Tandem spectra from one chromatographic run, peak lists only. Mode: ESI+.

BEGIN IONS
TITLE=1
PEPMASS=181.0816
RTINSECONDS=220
90.9470 14
97.9694 18
113.9599 11
123.0370 13
141.9594 100
142.0402 20
152.0140 15
159.9653 60
160.0593 22
161.0550 14
163.1323 13
165.0060 16
165.0810 5
181.0842 95
END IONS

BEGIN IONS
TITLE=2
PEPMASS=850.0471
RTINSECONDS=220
110.0676 16
145.0566 18
289.0449 19
332.0457 19
408.9268 16
470.8188 15
471.9538 21
497.1908 17
601.1964 17
675.9628 17
725.9744 19
808.0036 100
809.0196 21
850.0428 18
END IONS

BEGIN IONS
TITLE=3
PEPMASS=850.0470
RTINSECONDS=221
227.9072 11
319.9244 12
357.9493 20
359.9598 13
417.0734 11
461.2001 13
489.0779 11
563.9581 18
645.0925 12
655.9813 11
808.0070 100
809.0032 30
832.9245 12
850.0500 24
END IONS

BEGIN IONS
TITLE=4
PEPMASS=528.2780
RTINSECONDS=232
86.0961 100
87.0997 14
132.0988 37
166.0613 13
234.1222 13
243.1046 11
245.1863 26
251.1470 16
300.2021 12
397.1823 19
406.1973 20
437.2272 23
444.7081 13
453.7219 12
END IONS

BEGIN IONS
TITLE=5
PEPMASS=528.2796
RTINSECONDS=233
86.0959 100
87.0956 5
110.0710 5
132.1007 31
159.0895 6
166.0607 13
245.1858 9
251.1491 12
397.1830 10
406.1905 11
437.2364 4
453.7364 9
454.2320 6
462.7310 8
END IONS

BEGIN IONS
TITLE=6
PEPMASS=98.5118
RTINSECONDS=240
76.9985 10
81.9633 7
82.9968 8
87.0037 100
94.0301 13
96.0087 58
END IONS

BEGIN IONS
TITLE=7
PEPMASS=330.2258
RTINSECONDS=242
122.0155 12
163.1187 17
190.1225 16
205.0961 15
225.0673 19
226.0721 39
237.1453 16
241.0949 57
265.2519 26
269.1296 19
283.0805 15
283.1095 100
301.1197 50
330.2256 38
END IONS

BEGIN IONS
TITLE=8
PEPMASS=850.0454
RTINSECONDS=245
167.9433 24
249.8990 15
256.9638 15
264.9015 15
454.7984 15
483.8859 19
537.2281 19
598.8919 15
612.4692 18
714.8448 23
808.0009 100
809.0017 25
816.0885 23
850.0444 26
END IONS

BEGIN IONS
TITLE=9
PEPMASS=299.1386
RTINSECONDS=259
115.0439 16
166.0172 14
182.0921 15
182.9750 19
184.1089 24
197.1092 27
210.0813 22
211.1214 39
212.1334 31
225.0983 18
233.8895 14
240.1254 20
254.1409 15
299.1416 100
END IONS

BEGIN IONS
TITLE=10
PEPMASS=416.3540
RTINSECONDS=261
172.1199 3
181.0845 3
223.1125 3
225.1091 3
226.1062 4
276.9845 3
299.1390 69
300.1418 17
393.9382 3
416.3514 100
END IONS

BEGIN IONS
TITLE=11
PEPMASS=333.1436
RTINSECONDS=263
111.9463 21
128.1017 20
138.0531 24
177.1253 25
185.1347 21
198.0827 28
199.1202 21
216.9993 25
224.1286 23
233.1240 21
282.1146 32
294.0748 20
331.2243 31
333.1391 100
END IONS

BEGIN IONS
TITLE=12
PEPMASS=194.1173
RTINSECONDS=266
81.0719 15
107.9584 12
116.9985 13
117.0910 13
121.1041 9
128.9883 14
135.0369 30
138.0624 24
139.0675 16
164.9759 16
170.9541 15
170.9849 13
172.0163 11
194.1205 100
END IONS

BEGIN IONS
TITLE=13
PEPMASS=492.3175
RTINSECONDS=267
121.0989 18
170.9634 19
250.2285 18
251.2607 25
255.8736 19
277.2190 22
280.2637 100
307.0161 20
316.2854 30
329.1783 19
372.8133 20
375.1050 19
440.2280 19
452.0535 18
END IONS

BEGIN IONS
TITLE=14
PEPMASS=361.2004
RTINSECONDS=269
98.0579 14
145.0503 7
159.0793 9
163.1100 14
200.1118 8
204.9316 6
208.1007 6
211.1450 7
219.0302 6
231.1387 6
281.1755 7
321.9966 7
343.1854 7
361.2022 100
END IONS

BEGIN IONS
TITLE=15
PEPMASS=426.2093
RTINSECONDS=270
139.1488 9
167.1440 6
173.0765 6
186.1050 8
199.0232 12
206.1500 11
217.0292 63
250.1749 29
253.1838 5
297.0834 6
325.0430 6
329.1457 5
363.0023 6
426.2115 100
END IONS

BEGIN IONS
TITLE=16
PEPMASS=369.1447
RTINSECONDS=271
106.0639 56
125.1294 18
132.0780 26
148.0080 25
153.0091 21
158.0620 16
203.7853 16
208.0651 20
245.1384 18
247.1294 18
250.1275 16
254.1271 25
351.2014 18
369.1501 100
END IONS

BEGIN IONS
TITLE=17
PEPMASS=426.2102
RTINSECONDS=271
101.0598 5
139.1550 7
181.0137 5
199.0193 16
206.1494 7
215.0524 6
217.0312 45
222.1175 5
232.1741 7
250.1831 14
310.9441 7
322.8352 5
366.9922 5
426.2118 100
END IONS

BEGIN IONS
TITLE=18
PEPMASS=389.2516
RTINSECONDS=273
121.0957 9
162.0558 12
185.0950 9
212.9522 9
245.1502 10
296.9112 11
299.1468 10
309.1493 12
325.0697 13
329.0514 9
341.1438 9
349.0388 11
366.9963 11
389.2510 100
END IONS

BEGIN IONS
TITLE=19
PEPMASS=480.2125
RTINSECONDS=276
123.0401 19
209.0092 14
219.1769 20
251.1257 14
261.1260 15
284.2452 20
285.0740 15
287.1398 22
299.1360 35
300.1425 15
302.1732 100
303.1797 54
436.1806 16
480.2162 79
END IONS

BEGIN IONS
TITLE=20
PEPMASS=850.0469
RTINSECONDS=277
129.0999 12
175.9890 27
321.1992 12
464.6741 13
478.1895 12
506.1690 13
518.8781 15
525.9671 12
563.9715 20
598.9028 12
661.1845 12
786.5220 19
807.9952 100
809.0029 15
END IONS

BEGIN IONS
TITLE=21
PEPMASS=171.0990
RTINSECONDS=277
83.0825 16
84.9581 21
110.0093 11
110.9741 16
111.0779 13
124.9846 11
131.0506 11
131.9266 11
144.0155 14
148.0629 30
149.9925 14
153.1281 9
157.0720 44
171.0980 100
END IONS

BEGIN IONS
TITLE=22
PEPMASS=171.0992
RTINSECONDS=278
86.0179 15
97.0637 19
102.0521 18
121.8945 16
122.0204 15
129.0703 13
137.1325 16
140.0945 16
143.9961 15
147.9673 17
148.9760 16
157.0715 20
169.0761 21
171.0995 100
END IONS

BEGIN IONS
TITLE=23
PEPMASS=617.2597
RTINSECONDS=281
104.1096 30
184.0731 22
245.9392 28
246.9204 26
255.2138 37
266.9888 23
274.9329 36
287.9452 38
317.0705 23
477.9982 47
480.2173 100
481.2224 31
540.0020 80
598.3107 30
END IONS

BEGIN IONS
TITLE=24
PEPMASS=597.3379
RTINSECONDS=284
84.0793 76
159.1144 23
184.0737 35
241.0887 18
266.1775 19
299.1393 20
319.1926 20
337.2432 18
421.3011 100
422.2978 22
489.2065 20
576.3159 24
594.3452 19
597.3408 76
END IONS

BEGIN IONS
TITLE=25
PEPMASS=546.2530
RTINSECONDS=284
154.0622 10
189.0901 9
196.1043 9
197.0818 100
199.0165 13
228.9589 9
235.0587 11
336.2049 11
372.9708 10
375.1781 29
406.9891 9
428.2845 9
493.2330 11
526.9940 11
END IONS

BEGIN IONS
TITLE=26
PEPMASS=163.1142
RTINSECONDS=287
81.0662 14
95.0089 38
119.0421 17
127.0912 27
133.0635 27
134.9985 17
137.0580 17
139.0329 12
145.0962 16
149.0670 27
159.0709 17
159.1226 14
163.1166 100
END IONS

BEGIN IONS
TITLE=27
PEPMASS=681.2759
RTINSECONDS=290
173.1260 17
197.1331 22
250.1125 18
285.1236 19
293.1021 17
299.1381 100
299.9045 18
355.1562 17
360.9079 19
373.1679 23
389.0505 19
429.1692 36
430.1517 19
483.6688 20
END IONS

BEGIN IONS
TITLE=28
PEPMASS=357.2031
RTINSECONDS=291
114.9485 9
137.0954 8
151.1142 7
159.0850 11
187.0231 7
210.9337 9
223.1064 7
235.9520 9
251.1205 10
273.2202 7
290.8291 12
296.8396 9
321.2164 8
357.2036 100
END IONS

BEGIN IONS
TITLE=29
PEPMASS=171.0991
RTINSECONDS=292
101.0328 6
106.0137 8
111.1134 4
131.9804 5
139.9819 5
140.0305 6
140.0624 14
142.0097 7
148.0672 7
150.0149 9
153.1239 13
157.0706 7
165.0085 6
171.0988 100
END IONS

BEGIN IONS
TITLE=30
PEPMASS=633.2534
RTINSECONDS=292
184.0720 33
184.1157 22
227.0867 32
241.0933 19
269.1306 39
270.1114 30
271.1112 30
299.1357 25
345.1450 88
346.1442 34
401.3027 100
419.3291 22
577.3198 26
633.2513 33
END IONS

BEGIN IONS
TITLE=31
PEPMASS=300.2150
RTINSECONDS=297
128.0682 57
129.0721 17
142.0867 25
144.9972 14
188.0337 12
188.0879 13
193.9528 10
235.1581 10
239.1253 17
241.1105 10
247.1217 10
262.0078 11
281.1756 13
300.2163 100
END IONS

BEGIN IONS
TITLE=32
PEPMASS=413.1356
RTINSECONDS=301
142.9386 100
153.0942 14
189.1304 11
223.1320 11
242.1813 11
253.1967 15
275.1944 11
307.0474 13
326.9309 17
351.1577 12
355.9912 14
397.2782 10
411.2180 21
413.1317 24
END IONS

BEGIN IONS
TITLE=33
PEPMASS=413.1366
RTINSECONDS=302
129.0608 13
138.0304 13
142.9374 100
159.0924 23
160.0598 13
173.1219 14
220.0749 13
255.2086 13
311.0132 15
319.1957 15
352.1683 17
353.1591 17
411.2207 26
413.1354 43
END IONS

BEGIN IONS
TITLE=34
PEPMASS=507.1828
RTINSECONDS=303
136.9220 33
190.9576 23
229.9341 22
252.9550 22
288.1659 30
343.1310 23
345.1732 28
355.1691 28
363.1860 24
425.1235 32
443.1462 100
444.1485 25
459.1170 23
505.2031 43
END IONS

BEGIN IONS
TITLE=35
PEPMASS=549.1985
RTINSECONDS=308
121.0629 8
135.1163 9
136.9222 13
153.1278 100
172.9440 6
203.0334 84
204.0377 14
215.0337 11
256.9604 6
269.0828 7
337.1435 7
443.1457 7
486.1788 7
507.1785 7
END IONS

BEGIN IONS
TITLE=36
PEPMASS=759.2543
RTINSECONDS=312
191.0748 9
235.0632 60
253.0747 61
254.0766 8
271.0859 66
279.0568 11
285.0707 12
315.0743 10
431.1722 12
475.1608 25
519.1552 100
520.1539 19
537.1623 47
538.1682 10
END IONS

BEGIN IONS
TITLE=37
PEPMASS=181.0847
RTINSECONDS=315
103.0804 8
121.0244 10
121.0974 21
123.0339 9
124.0491 9
126.0309 10
131.9723 8
154.0591 13
158.0408 14
158.9742 9
159.9674 18
166.0726 10
177.9829 10
181.0871 100
END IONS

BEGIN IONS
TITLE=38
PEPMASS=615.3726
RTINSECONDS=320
133.1015 18
159.1176 23
173.1311 17
183.1147 13
184.0750 33
187.1472 13
227.1792 16
239.1837 18
253.1963 22
349.2888 20
385.3109 100
386.3148 39
403.3200 66
404.3278 27
END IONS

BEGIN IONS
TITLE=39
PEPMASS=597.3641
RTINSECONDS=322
86.0942 21
95.0849 17
104.1058 49
109.1040 9
126.0572 10
133.0499 9
184.0720 100
385.3273 13
395.1620 10
434.2039 18
535.1906 10
558.2709 10
565.3088 14
582.3251 42
END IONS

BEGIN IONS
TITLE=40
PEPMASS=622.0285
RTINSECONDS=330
201.1636 4
204.9728 3
212.9194 3
289.9493 6
290.9327 4
339.2638 4
414.3017 24
432.3102 14
450.3255 5
455.9859 5
477.9852 6
540.0095 9
558.0171 9
622.0327 100
END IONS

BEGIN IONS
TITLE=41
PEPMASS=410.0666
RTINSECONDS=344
81.0699 12
115.0347 12
150.0302 13
169.0414 33
169.0994 13
179.0379 11
190.0315 12
198.0026 11
198.1319 11
281.0771 12
328.1861 14
346.0697 56
392.0518 31
410.0659 100
END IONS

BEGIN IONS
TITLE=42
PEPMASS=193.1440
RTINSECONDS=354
82.0625 13
83.0728 100
84.0746 13
95.0881 14
136.0433 12
137.0895 13
138.0229 12
138.0698 12
140.0311 19
144.0885 12
147.0758 12
161.0629 17
164.0711 13
177.0290 18
END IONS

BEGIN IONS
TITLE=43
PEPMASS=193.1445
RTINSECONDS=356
82.0657 29
83.0725 100
100.9848 14
107.0480 14
110.0959 13
138.0607 14
138.1228 12
141.0553 16
148.0212 14
150.0894 12
152.9343 9
159.0118 14
169.9446 13
171.0094 11
END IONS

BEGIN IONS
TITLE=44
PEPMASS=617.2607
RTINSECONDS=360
204.9728 14
245.9366 27
285.1205 12
287.9485 15
297.1241 51
313.1208 25
477.9886 15
539.9941 34
558.0069 12
581.2418 45
582.2385 18
599.2484 100
600.2540 53
617.2630 72
END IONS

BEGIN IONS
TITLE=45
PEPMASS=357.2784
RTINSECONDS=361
163.1536 13
179.1833 17
181.0724 13
188.1552 14
215.1860 16
220.1008 13
237.1590 12
245.0491 13
287.1198 12
291.2708 14
319.1828 13
355.2373 23
355.2572 21
357.2825 100
END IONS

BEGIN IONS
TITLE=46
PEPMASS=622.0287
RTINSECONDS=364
227.9252 4
228.9095 3
229.9182 4
245.9365 5
267.9331 4
274.9308 4
294.9365 3
331.9505 4
393.9731 3
413.9771 4
455.9950 3
475.9914 4
540.0062 10
622.0293 100
END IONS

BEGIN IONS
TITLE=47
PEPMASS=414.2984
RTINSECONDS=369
89.0408 18
159.1153 38
161.1297 51
165.1642 18
181.0995 18
187.1311 18
202.1553 20
255.2114 25
320.2185 31
323.2724 52
339.2657 30
341.2867 28
412.1915 22
414.2935 100
END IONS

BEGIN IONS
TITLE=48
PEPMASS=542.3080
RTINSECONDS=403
122.0569 32
184.0742 59
185.0824 23
195.0928 25
264.2678 55
276.2631 27
278.2862 23
301.2776 21
372.2978 27
458.2621 37
488.2864 21
524.3038 83
540.3863 25
542.3084 100
END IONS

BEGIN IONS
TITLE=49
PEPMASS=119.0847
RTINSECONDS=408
79.0552 8
91.0526 16
103.0411 23
119.0849 100
END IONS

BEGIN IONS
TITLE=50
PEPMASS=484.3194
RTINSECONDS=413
127.0329 13
128.0366 12
129.0453 11
185.0912 20
204.1755 12
335.2815 19
336.2500 12
363.2533 25
381.2564 26
382.2600 11
440.3325 100
441.3427 49
478.7447 20
484.3173 92
END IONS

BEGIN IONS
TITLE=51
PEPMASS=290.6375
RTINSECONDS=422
104.1068 97
110.9779 41
117.0730 40
118.8489 47
119.0844 44
151.0109 50
180.9572 44
184.0762 41
185.1346 47
231.0681 40
240.1021 100
241.0711 53
249.0457 39
263.1270 52
END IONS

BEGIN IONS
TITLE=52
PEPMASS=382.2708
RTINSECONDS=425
95.0855 5
241.1948 5
264.2700 7
266.2849 50
284.2953 100
285.2937 20
294.9780 4
325.2396 4
362.1221 5
364.2659 5
382.2730 65
END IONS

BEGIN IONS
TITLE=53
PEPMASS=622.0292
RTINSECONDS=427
104.1088 3
210.9170 3
228.9107 3
245.9322 5
247.9311 4
329.9496 4
333.9490 4
351.9595 4
353.9556 3
393.9602 6
477.9930 4
540.0080 18
559.0201 4
622.0289 100
END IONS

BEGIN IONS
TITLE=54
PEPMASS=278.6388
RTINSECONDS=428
81.0671 56
99.0092 45
133.0649 82
136.9322 38
138.8764 54
161.0164 52
167.0256 46
179.1094 49
181.0214 46
184.0731 100
195.1227 41
203.0888 38
223.0568 54
252.1319 50
END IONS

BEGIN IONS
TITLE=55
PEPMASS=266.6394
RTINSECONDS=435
86.0983 19
93.0686 11
104.1082 12
112.9895 22
113.9946 13
118.9190 21
121.0176 13
130.9995 15
149.0101 16
162.9460 14
172.9508 18
184.0724 100
240.1083 23
251.1026 12
END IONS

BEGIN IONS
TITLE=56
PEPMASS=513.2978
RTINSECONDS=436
86.0969 11
104.1064 100
146.9810 16
162.9457 8
184.0726 32
243.1398 6
293.1820 8
311.2599 7
457.2297 68
458.2451 10
476.2981 8
478.3492 6
511.3166 6
513.2991 34
END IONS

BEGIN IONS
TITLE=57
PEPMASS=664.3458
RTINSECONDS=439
122.0587 66
140.0696 37
152.0710 39
188.0885 74
220.0366 30
361.2733 77
562.2904 35
580.3043 100
581.3005 49
610.3242 40
628.3263 86
629.3286 47
646.3314 31
664.3521 78
END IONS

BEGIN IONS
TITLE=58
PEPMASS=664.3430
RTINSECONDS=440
95.0481 20
122.0591 88
140.0692 41
170.0883 24
175.1533 19
188.0890 100
361.2701 85
362.2801 21
580.3058 46
610.3208 20
628.3257 19
629.3124 25
646.3441 22
664.3502 86
END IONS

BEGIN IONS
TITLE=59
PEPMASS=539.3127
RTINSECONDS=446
86.0956 6
124.9990 12
146.9814 6
184.0729 100
337.2735 4
END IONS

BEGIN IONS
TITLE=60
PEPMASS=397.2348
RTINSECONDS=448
107.0842 5
123.1183 3
142.9987 3
147.1159 5
184.0744 4
187.0761 3
199.1438 3
227.1776 3
231.0676 3
251.2027 3
379.3211 4
380.2617 3
395.1247 3
397.2340 100
END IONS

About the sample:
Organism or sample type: Homo sapiens
Mass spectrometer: maXis 4G
Preparation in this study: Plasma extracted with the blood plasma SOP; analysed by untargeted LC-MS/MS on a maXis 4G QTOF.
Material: blood plasma
Clinical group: healthy
Title: Nobel twin study blood plasma
Keywords: blood, serum, twins, NAFLD, Cirrhosis
